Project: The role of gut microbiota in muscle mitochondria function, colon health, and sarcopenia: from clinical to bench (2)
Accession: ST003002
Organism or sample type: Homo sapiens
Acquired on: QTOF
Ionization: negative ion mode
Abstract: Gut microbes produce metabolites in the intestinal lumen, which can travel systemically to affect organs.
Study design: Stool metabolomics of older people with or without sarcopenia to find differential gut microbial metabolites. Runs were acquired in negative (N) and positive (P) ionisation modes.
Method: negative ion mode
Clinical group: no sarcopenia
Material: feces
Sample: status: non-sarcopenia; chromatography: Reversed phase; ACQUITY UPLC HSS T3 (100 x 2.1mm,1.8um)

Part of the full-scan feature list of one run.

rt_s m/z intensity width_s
185 268.953 2.6e2 3
185 220.846 4.8e2 66
185 97.066 4.7e2 2
185 166.866 3.6e2 14
186 245.034 5.8e2 3
186 393.893 3.5e2 33
186 172.098 1.0e3 4
186 277.155 8.5e2 4
186 569.293 3.8e2 4
187 109.030 1.3e3 4
187 151.040 7.8e2 3
187 313.878 4.8e2 2
187 399.038 4.4e2 4
187 107.051 4.4e2 2
187 130.088 3.1e2 3
188 397.186 6.7e2 3
188 175.098 5.9e2 3
188 158.847 4.5e2 36
188 184.883 4.2e2 25
188 179.841 7.4e2 112
188 119.947 3.4e2 15
189 254.949 3.1e2 3
189 111.082 6.1e2 2
189 195.770 4.7e2 5
191 165.020 4.3e2 14
192 220.061 6.1e2 4
192 245.895 3.0e2 5
192 363.942 2.7e2 4
193 172.098 1.2e3 4
193 347.113 9.7e2 3
193 359.101 8.1e2 2
193 345.098 7.0e2 4
193 255.232 2.5e2 3
194 983.990 2.7e2 5
195 231.069 1.1e3 3
195 343.129 6.1e2 2
195 367.173 6.0e2 2
195 405.119 5.3e2 2
195 450.005 1.1e3 3
195 333.134 7.0e2 3
